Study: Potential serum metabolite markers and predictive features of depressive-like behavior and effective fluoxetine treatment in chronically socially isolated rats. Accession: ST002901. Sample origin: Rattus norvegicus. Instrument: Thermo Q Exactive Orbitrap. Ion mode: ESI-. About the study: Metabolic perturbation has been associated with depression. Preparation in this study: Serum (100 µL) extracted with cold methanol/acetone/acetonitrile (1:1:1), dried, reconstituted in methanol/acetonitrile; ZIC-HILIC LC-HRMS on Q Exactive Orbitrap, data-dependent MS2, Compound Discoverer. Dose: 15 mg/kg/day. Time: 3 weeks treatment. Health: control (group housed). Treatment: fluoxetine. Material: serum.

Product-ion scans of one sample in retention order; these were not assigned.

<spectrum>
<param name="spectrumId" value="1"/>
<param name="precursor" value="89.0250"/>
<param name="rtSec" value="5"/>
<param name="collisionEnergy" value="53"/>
<MZ>53.2770 53.2956 71.0140 76.3641 87.0097 89.0251</MZ>
<rel>1 1 3 1 2 100</rel>
</spectrum>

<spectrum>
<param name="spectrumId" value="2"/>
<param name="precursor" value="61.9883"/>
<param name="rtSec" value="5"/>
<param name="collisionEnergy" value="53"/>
<MZ>61.9883</MZ>
<rel>100</rel>
</spectrum>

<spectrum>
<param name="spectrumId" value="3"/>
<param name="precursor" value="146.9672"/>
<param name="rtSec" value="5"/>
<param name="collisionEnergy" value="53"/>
<MZ>60.8439 61.9883 89.7145 91.0097 103.6559</MZ>
<rel>1 100 1 1 1</rel>
</spectrum>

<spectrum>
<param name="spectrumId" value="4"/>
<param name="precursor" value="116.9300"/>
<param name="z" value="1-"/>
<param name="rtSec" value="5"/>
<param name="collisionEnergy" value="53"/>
<MZ>96.8774 99.9269 102.9647 116.9300</MZ>
<rel>3 100 3 68</rel>
</spectrum>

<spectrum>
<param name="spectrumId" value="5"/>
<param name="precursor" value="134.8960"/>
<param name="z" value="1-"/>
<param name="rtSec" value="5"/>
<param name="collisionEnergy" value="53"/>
<MZ>55.4436 94.7550 96.4038 99.9268 134.8961</MZ>
<rel>5 6 5 52 100</rel>
</spectrum>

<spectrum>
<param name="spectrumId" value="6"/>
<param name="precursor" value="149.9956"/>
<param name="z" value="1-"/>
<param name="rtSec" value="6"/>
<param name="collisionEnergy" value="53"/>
<MZ>55.9533 72.0658 81.0291 106.0057 149.9958</MZ>
<rel>22 22 26 46 100</rel>
</spectrum>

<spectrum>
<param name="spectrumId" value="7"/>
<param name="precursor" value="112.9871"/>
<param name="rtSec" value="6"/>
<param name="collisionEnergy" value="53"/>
<MZ>51.7056 53.8170 56.5028 60.2343 68.9957 107.9618 110.3552</MZ>
<rel>9 8 8 9 100 11 10</rel>
</spectrum>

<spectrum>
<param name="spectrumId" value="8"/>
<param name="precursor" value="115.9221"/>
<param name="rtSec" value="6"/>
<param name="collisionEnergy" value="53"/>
<MZ>66.6161 71.4121 71.6453 76.1516 78.5468 80.8324 99.9268 115.9221</MZ>
<rel>30 29 29 32 35 32 100 75</rel>
</spectrum>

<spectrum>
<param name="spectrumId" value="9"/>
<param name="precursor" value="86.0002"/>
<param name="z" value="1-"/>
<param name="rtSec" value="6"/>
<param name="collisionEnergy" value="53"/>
<MZ>55.5196 57.7564 64.0656 86.0002</MZ>
<rel>15 16 14 100</rel>
</spectrum>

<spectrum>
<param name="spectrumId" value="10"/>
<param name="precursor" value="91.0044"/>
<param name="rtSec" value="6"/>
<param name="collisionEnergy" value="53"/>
<MZ>57.1398 59.5780 60.6066 60.8670 68.9652 72.9234 74.2014 79.8662 85.4862 86.0877</MZ>
<rel>72 83 76 93 97 100 98 95 86 88</rel>
</spectrum>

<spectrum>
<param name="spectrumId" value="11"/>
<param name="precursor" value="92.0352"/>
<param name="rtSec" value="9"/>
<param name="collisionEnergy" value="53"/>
<MZ>57.1820 66.0575 89.7459 92.0354</MZ>
<rel>39 44 39 100</rel>
</spectrum>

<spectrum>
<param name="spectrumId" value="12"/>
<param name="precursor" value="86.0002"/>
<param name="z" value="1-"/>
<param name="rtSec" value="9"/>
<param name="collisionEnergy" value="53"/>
<MZ>51.9949 53.9825 54.0332 54.9974 55.9212 60.0735 74.9830 75.9428 78.0633 79.8933 81.0568</MZ>
<rel>74 82 82 90 90 74 76 78 92 80 100</rel>
</spectrum>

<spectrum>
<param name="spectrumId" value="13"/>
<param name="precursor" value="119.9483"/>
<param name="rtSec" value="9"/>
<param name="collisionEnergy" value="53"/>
<MZ>52.1375 56.6534 61.9883 74.5331 91.9716</MZ>
<rel>4 5 100 4 4</rel>
</spectrum>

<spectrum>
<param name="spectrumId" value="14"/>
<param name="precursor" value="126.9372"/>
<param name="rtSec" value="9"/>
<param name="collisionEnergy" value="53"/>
<MZ>51.5676 53.9250 57.8701 65.5827 67.1456 71.4307 82.9465 109.3212 121.8756</MZ>
<rel>33 31 38 41 34 36 100 41 39</rel>
</spectrum>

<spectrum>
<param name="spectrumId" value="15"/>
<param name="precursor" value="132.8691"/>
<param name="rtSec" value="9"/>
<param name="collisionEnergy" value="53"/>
<MZ>58.0857 115.0041 132.8692</MZ>
<rel>26 30 100</rel>
</spectrum>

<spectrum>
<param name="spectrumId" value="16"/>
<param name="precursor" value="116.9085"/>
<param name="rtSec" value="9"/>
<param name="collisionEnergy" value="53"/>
<MZ>51.8873 53.4170 61.9955 79.7269 97.4056 99.9269</MZ>
<rel>3 3 4 3 4 100</rel>
</spectrum>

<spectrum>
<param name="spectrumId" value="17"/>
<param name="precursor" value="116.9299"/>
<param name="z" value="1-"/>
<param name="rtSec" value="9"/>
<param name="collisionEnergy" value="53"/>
<MZ>55.0227 55.9644 56.7994 79.9803 95.2595 101.3643 114.3851</MZ>
<rel>76 84 91 85 100 100 79</rel>
</spectrum>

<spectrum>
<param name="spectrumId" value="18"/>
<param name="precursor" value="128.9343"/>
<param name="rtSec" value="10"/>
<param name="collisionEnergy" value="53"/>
<MZ>50.0624 84.9438 87.8890 94.0408</MZ>
<rel>66 100 76 98</rel>
</spectrum>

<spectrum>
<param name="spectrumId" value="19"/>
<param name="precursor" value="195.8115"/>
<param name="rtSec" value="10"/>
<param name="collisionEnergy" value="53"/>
<MZ>50.3625 86.1645 110.2558 134.7719 144.5907 160.8431 195.8117</MZ>
<rel>18 24 26 22 21 100 42</rel>
</spectrum>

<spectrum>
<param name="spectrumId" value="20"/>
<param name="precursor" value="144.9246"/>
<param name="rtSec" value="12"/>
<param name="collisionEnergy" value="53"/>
<MZ>100.4357 108.4953 109.4767 124.8646 126.5268</MZ>
<rel>89 100 100 91 96</rel>
</spectrum>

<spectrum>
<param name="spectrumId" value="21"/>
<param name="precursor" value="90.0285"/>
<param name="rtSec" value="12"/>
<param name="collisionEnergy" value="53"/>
<MZ>53.1458 62.1828 71.2005 72.5416 79.3153 81.3551 84.4294 84.7247</MZ>
<rel>86 84 85 100 93 87 89 86</rel>
</spectrum>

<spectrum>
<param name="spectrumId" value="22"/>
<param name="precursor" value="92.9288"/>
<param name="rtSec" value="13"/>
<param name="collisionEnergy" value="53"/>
<MZ>70.0819 81.0240 83.8745 85.8775</MZ>
<rel>100 98 95 92</rel>
</spectrum>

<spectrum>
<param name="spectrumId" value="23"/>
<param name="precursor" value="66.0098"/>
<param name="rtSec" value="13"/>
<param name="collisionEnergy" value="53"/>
<MZ>55.0222 60.3711 66.0097</MZ>
<rel>4 4 100</rel>
</spectrum>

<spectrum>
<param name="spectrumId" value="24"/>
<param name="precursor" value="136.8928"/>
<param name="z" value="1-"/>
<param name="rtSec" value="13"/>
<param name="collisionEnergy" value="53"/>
<MZ>57.9186 65.9718 99.9270 136.8936</MZ>
<rel>16 22 43 100</rel>
</spectrum>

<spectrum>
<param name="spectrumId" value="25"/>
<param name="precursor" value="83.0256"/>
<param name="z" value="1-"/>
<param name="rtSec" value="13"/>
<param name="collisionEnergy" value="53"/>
<MZ>72.9311 73.9444 79.9376 83.0255</MZ>
<rel>43 45 50 100</rel>
</spectrum>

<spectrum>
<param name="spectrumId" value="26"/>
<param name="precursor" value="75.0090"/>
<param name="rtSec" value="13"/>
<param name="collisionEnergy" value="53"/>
<MZ>50.5326 56.9225 57.5322 75.0090</MZ>
<rel>30 29 30 100</rel>
</spectrum>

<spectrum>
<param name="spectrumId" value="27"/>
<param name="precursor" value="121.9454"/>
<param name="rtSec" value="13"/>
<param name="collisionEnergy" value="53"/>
<MZ>57.8659 61.9883 65.2931 67.4635 80.0893 83.3758 86.4465 90.6109 103.7179</MZ>
<rel>11 100 12 11 12 16 12 12 13</rel>
</spectrum>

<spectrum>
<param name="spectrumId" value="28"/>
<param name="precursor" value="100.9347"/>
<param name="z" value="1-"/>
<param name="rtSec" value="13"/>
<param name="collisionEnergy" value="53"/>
<MZ>53.3546 57.5192 59.8775 68.1184 100.9347</MZ>
<rel>39 44 37 43 100</rel>
</spectrum>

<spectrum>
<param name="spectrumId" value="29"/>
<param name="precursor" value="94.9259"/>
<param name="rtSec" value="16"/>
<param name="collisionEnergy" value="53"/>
<MZ>53.2892 57.1392 77.6433 91.9745</MZ>
<rel>58 68 71 100</rel>
</spectrum>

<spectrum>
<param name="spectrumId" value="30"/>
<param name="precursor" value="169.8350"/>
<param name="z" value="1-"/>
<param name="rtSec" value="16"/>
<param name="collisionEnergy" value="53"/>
<MZ>51.0026 76.0066 134.8666 151.0703</MZ>
<rel>26 33 100 38</rel>
</spectrum>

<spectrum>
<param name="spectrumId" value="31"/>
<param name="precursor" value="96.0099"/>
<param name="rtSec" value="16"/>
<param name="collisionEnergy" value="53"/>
<MZ>50.0032 51.2052 59.7420 68.0142 69.6573 91.9743</MZ>
<rel>44 39 34 100 47 45</rel>
</spectrum>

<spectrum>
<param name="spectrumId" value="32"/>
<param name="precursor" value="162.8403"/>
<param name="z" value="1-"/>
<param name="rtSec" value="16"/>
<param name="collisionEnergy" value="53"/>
<MZ>51.6143 53.3310 53.6791 60.3237 61.9882 70.8370 76.1009 82.3945 104.2375 106.5811 106.7151 107.1342 115.5117</MZ>
<rel>64 58 55 66 100 61 70 78 83 75 68 88 79</rel>
</spectrum>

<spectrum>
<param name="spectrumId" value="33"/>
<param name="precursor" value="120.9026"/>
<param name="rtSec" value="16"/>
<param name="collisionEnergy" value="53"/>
<MZ>53.9798 70.7371 97.1826 97.4905 109.5555</MZ>
<rel>85 80 83 100 100</rel>
</spectrum>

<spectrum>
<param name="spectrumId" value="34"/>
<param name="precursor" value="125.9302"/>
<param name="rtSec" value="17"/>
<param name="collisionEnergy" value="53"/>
<MZ>53.9984 54.5378 79.1468 79.7694 125.9298</MZ>
<rel>72 71 83 87 100</rel>
</spectrum>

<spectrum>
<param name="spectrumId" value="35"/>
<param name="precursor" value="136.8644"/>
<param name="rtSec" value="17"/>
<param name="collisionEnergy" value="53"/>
<MZ>64.0846 76.0179 79.9150 99.9269 136.8642</MZ>
<rel>52 61 54 100 72</rel>
</spectrum>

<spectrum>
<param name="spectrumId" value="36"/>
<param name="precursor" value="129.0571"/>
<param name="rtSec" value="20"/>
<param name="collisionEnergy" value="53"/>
<MZ>53.5264 69.5118 83.8110 88.2215 91.9744 96.0638 110.9370 124.2473</MZ>
<rel>44 46 55 59 100 58 60 54</rel>
</spectrum>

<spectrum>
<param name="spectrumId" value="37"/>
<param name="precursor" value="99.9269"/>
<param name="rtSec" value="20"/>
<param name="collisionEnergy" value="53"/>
<MZ>53.8772 67.2239 91.9843 99.9269</MZ>
<rel>54 58 71 100</rel>
</spectrum>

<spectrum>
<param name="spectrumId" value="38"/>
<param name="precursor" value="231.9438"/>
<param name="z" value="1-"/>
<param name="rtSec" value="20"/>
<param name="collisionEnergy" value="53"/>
<MZ>82.9976 150.9801 155.1410 215.0963</MZ>
<rel>100 83 91 93</rel>
</spectrum>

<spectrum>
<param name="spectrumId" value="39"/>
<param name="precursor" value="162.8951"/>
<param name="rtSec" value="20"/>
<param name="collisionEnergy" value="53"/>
<MZ>59.0801 61.9882 77.5117 102.8260 112.3478 125.9917</MZ>
<rel>74 100 72 79 73 72</rel>
</spectrum>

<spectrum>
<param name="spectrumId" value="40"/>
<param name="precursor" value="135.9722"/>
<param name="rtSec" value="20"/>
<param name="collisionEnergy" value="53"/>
<MZ>54.9236 59.3605 60.1090 60.1543 72.6020 91.9755 128.8157</MZ>
<rel>78 66 71 73 80 100 79</rel>
</spectrum>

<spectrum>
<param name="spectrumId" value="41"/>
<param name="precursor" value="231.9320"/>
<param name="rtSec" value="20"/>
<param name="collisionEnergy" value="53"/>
<MZ>61.9882 66.5428 68.6632 74.7545 91.9767 100.0552 129.8126 140.3490 166.3270 209.3864</MZ>
<rel>100 36 36 41 54 38 47 49 43 36</rel>
</spectrum>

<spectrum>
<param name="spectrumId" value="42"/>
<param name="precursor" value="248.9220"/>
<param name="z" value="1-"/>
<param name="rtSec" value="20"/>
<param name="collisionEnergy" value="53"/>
<MZ>50.0510 52.2452 55.8578 61.9236 65.4892 65.5520 165.6080 167.3672</MZ>
<rel>76 76 79 79 82 82 100 92</rel>
</spectrum>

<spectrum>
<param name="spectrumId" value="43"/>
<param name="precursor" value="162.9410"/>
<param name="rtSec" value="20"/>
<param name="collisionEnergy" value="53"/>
<MZ>61.0104 62.9022 64.1724 67.3526 88.4433 88.9486 91.1920 145.7983</MZ>
<rel>83 90 85 94 84 93 88 100</rel>
</spectrum>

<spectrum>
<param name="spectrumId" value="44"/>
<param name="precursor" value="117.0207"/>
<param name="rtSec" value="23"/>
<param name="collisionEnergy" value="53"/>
<MZ>55.9956 66.0679 73.0298 80.9301 91.0727 91.9754 99.9268</MZ>
<rel>7 7 11 7 6 8 100</rel>
</spectrum>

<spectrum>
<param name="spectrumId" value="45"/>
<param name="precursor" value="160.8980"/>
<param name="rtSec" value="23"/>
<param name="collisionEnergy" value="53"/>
<MZ>50.6279 67.9007 129.4604</MZ>
<rel>89 100 96</rel>
</spectrum>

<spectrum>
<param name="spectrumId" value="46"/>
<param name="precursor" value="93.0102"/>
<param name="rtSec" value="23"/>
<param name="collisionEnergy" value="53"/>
<MZ>55.1328 56.5438 65.0145 65.6216 68.3449 93.0101</MZ>
<rel>46 51 80 47 50 100</rel>
</spectrum>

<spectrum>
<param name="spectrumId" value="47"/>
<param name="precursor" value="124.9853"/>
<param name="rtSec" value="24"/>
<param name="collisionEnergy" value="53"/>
<MZ>55.4398 61.9882 67.6120 67.7800 73.3567 78.8031 98.1732 99.8277</MZ>
<rel>36 100 32 31 34 40 34 31</rel>
</spectrum>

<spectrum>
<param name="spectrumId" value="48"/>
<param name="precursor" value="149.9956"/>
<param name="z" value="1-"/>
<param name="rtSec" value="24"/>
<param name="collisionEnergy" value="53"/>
<MZ>50.4997 68.1590 82.5373 95.9206 114.3451 114.7588</MZ>
<rel>65 72 70 79 97 100</rel>
</spectrum>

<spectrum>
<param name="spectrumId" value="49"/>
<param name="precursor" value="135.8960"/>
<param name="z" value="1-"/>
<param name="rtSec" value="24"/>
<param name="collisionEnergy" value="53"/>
<MZ>51.0936 57.9785 66.5075 83.6267 91.9758 123.6397 129.3594</MZ>
<rel>56 60 81 72 100 84 65</rel>
</spectrum>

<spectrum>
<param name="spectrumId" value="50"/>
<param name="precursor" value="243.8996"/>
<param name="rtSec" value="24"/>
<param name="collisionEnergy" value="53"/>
<MZ>58.2103 58.5661 61.9883 99.9268 135.3974 144.2698 169.1749 171.2805</MZ>
<rel>36 34 100 78 46 39 40 49</rel>
</spectrum>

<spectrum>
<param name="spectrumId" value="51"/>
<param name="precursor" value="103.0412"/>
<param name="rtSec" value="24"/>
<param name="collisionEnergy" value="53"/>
<MZ>53.2788 56.8175 64.8297 69.4183 78.5602 81.3776 87.8148 90.3661 91.9746</MZ>
<rel>63 64 76 83 79 89 80 77 100</rel>
</spectrum>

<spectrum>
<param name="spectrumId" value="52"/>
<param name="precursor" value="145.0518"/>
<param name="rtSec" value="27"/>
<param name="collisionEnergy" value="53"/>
<MZ>55.2524 68.6736 70.1143 110.5811 115.9221 120.9734 125.9189</MZ>
<rel>65 67 62 69 100 65 68</rel>
</spectrum>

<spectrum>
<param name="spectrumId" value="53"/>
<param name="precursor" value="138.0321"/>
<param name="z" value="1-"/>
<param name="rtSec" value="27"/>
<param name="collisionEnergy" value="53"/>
<MZ>84.6778 90.1171</MZ>
<rel>100 88</rel>
</spectrum>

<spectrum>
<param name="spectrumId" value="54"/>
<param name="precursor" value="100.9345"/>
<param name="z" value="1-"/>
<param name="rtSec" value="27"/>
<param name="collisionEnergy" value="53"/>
<MZ>52.6076 57.8581 61.0573 63.3080 71.8233</MZ>
<rel>68 77 100 75 78</rel>
</spectrum>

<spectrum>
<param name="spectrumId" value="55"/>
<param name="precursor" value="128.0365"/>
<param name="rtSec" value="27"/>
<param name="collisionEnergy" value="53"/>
<MZ>56.3991 59.0533</MZ>
<rel>93 100</rel>
</spectrum>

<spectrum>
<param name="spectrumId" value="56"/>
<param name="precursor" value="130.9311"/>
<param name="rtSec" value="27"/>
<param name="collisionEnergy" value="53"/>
<MZ>124.6224 127.3547</MZ>
<rel>93 100</rel>
</spectrum>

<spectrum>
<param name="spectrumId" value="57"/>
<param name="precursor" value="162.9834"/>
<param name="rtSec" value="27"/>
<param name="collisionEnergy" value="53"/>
<MZ>50.3194 60.5685 61.9883 86.4829 90.9217 98.1586 103.0673 106.6605 116.3027 118.3027 121.4050</MZ>
<rel>60 61 100 67 75 71 85 71 70 69 71</rel>
</spectrum>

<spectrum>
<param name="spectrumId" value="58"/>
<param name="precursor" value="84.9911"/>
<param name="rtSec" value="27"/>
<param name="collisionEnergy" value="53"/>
<MZ>56.0549 57.9597 80.3096</MZ>
<rel>94 92 100</rel>
</spectrum>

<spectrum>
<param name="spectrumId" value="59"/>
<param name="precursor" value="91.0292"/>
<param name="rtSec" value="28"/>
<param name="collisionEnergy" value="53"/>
<MZ>68.3814 83.4277</MZ>
<rel>95 100</rel>
</spectrum>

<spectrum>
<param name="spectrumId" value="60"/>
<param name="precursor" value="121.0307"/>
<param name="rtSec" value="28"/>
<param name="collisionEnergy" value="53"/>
<MZ>50.2062 53.6593 56.5902 60.7282 68.8559 79.5201 83.8802 104.7323 121.0309</MZ>
<rel>41 46 49 58 53 55 58 54 100</rel>
</spectrum>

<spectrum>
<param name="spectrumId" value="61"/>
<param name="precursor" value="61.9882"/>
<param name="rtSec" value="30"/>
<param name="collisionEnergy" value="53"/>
<MZ>61.9883</MZ>
<rel>100</rel>
</spectrum>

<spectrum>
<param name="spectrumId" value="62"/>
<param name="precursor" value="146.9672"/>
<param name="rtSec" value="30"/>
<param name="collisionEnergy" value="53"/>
<MZ>52.0366 61.9883 66.3317 102.5024</MZ>
<rel>1 100 2 2</rel>
</spectrum>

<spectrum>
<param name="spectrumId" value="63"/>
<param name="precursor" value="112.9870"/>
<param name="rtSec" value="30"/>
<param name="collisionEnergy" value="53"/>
<MZ>50.3593 68.9958 84.4273 95.6596</MZ>
<rel>8 100 10 9</rel>
</spectrum>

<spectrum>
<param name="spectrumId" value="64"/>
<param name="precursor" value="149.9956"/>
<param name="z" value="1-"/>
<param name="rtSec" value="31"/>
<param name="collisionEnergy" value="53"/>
<MZ>52.2096 63.6139 73.5651 90.9312 106.0062 106.7421 107.3273 149.9954</MZ>
<rel>30 32 29 37 66 35 34 100</rel>
</spectrum>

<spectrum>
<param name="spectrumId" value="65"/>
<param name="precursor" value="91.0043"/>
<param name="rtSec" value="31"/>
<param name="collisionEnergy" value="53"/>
<MZ>53.0761 54.5019 59.6113 67.4567 83.9919 84.6763</MZ>
<rel>58 78 100 74 81 87</rel>
</spectrum>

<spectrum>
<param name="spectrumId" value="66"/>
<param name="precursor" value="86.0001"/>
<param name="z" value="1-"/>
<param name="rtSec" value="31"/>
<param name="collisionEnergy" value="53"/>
<MZ>51.4169 53.8562 54.3887 58.2540 86.0003</MZ>
<rel>22 21 17 18 100</rel>
</spectrum>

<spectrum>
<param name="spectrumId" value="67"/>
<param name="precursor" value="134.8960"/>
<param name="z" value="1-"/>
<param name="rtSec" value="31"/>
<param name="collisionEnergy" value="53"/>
<MZ>61.6315 92.5458 99.9269 119.7135 134.8962</MZ>
<rel>8 9 32 9 100</rel>
</spectrum>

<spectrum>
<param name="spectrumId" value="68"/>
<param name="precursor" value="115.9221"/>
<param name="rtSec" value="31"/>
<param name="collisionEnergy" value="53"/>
<MZ>56.3588 76.0876 98.1603</MZ>
<rel>80 100 91</rel>
</spectrum>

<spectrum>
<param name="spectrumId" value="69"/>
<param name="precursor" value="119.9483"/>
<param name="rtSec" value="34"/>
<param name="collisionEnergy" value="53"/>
<MZ>53.6332 61.9883 69.4900 75.2423 81.9343 82.3780</MZ>
<rel>4 100 5 5 5 5</rel>
</spectrum>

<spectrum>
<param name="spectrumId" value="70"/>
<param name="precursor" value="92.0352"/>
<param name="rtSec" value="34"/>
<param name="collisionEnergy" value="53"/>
<MZ>55.8199 67.4125 70.9621 75.7458 92.0353</MZ>
<rel>19 21 22 25 100</rel>
</spectrum>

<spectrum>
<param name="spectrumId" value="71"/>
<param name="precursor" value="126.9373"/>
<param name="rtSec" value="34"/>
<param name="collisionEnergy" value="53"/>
<MZ>51.4443 51.8360 53.2390 82.9465 102.4871 108.0997</MZ>
<rel>28 28 28 100 36 36</rel>
</spectrum>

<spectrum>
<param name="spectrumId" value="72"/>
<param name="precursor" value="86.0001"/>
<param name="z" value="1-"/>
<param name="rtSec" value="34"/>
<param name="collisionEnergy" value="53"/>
<MZ>53.0209 56.6270 79.6413</MZ>
<rel>94 81 100</rel>
</spectrum>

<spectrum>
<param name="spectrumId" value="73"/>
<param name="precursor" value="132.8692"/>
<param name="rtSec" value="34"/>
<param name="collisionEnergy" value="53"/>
<MZ>53.1771 54.1759 64.1030 97.8761 106.7487 132.8689</MZ>
<rel>17 18 23 20 20 100</rel>
</spectrum>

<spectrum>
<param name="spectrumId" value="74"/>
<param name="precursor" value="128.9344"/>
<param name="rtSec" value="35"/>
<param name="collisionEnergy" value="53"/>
<MZ>56.7015 67.4720 67.5534 67.9879 69.1632 84.9437 107.5955 124.2486</MZ>
<rel>47 43 40 43 58 100 47 46</rel>
</spectrum>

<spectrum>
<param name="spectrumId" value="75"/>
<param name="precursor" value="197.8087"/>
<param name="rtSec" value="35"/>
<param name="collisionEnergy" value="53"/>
<MZ>55.9740 56.0384 76.0880 162.8405 197.8087</MZ>
<rel>26 27 36 100 71</rel>
</spectrum>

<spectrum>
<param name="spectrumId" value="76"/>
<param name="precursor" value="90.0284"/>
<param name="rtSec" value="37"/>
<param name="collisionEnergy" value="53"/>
<MZ>53.3813 55.7160 60.0396 64.9796 74.1307 77.2508</MZ>
<rel>78 100 96 99 84 88</rel>
</spectrum>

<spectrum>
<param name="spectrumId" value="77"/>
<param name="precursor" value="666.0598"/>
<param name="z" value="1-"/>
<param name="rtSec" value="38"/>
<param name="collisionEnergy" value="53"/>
<MZ>91.9764 99.9269 109.0691 109.9355 184.0412 221.0623 359.0028 423.1393 666.0610</MZ>
<rel>27 38 7 10 50 13 8 10 100</rel>
</spectrum>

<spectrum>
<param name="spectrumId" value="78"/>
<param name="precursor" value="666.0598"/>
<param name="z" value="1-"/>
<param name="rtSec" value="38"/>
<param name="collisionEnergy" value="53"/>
<MZ>63.9910 74.8888 95.0148 99.9268 124.0599 184.0415 363.0241 416.1431 432.9777 467.5162 534.6322 653.8827</MZ>
<rel>30 37 40 92 35 100 41 38 35 37 41 43</rel>
</spectrum>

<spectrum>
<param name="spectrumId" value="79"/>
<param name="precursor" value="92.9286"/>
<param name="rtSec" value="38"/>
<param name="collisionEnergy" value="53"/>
<MZ>53.1160 55.6799 62.1776 63.8503 75.6782 77.7067 87.4392</MZ>
<rel>92 90 77 79 83 100 93</rel>
</spectrum>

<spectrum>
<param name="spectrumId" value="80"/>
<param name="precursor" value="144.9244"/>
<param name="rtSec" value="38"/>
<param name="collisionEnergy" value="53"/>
<MZ>51.6411 51.6610 66.9329 67.4785 84.6530 92.4916 106.9308</MZ>
<rel>72 92 92 86 85 100 97</rel>
</spectrum>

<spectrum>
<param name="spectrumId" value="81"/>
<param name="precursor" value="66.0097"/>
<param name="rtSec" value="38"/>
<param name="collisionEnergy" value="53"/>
<MZ>53.1405 61.9061 66.0098</MZ>
<rel>4 4 100</rel>
</spectrum>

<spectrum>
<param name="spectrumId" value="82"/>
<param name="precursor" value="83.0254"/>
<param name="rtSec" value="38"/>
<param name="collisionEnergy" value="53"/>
<MZ>55.6591 63.2660 68.1917 73.6547 75.8352 80.2959 83.0257</MZ>
<rel>27 28 26 25 23 24 100</rel>
</spectrum>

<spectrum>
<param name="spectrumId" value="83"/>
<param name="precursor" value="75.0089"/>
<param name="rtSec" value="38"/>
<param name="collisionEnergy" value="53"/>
<MZ>68.6579 73.0654 75.0092</MZ>
<rel>43 40 100</rel>
</spectrum>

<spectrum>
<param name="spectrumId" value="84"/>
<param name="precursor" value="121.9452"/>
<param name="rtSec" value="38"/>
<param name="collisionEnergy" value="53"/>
<MZ>56.9970 60.3542 60.7288 61.9883 62.5699 98.5638 113.2764</MZ>
<rel>11 12 11 100 12 11 11</rel>
</spectrum>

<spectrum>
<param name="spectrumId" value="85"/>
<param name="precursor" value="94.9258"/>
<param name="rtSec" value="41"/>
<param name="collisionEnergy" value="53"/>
<MZ>83.1622</MZ>
<rel>100</rel>
</spectrum>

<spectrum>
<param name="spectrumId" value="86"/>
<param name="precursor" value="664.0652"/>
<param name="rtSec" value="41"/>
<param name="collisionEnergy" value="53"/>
<MZ>55.0409 57.0298 91.9750 583.0701 664.0706</MZ>
<rel>41 45 52 58 100</rel>
</spectrum>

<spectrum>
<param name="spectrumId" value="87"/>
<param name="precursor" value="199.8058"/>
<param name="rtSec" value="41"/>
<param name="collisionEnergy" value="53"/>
<MZ>58.6633 61.4443 65.5330 73.8000 91.9731 93.4457 106.6019 152.2477</MZ>
<rel>62 59 62 71 100 73 74 88</rel>
</spectrum>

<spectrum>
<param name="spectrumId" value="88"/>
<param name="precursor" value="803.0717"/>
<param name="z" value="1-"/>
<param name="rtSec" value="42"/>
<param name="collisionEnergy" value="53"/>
<MZ>57.0991 60.3572 63.1854 67.1758 82.4320 83.6308 151.9614 192.3871 291.3979 646.2216</MZ>
<rel>59 59 63 74 73 65 70 72 91 100</rel>
</spectrum>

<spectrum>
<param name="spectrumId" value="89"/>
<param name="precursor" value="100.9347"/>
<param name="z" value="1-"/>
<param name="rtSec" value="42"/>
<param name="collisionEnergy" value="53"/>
<MZ>90.0665 100.9349</MZ>
<rel>83 100</rel>
</spectrum>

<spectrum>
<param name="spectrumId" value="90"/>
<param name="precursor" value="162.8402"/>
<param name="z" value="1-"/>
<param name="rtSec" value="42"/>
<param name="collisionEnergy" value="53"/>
<MZ>55.9223 61.9884 118.9943 125.0873 132.1706 162.8413</MZ>
<rel>82 85 100 91 87 100</rel>
</spectrum>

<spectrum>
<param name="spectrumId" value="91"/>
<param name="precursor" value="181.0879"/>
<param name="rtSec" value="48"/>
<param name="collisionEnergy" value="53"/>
<MZ>91.9761 137.0988 155.2016 181.0882</MZ>
<rel>84 100 44 51</rel>
</spectrum>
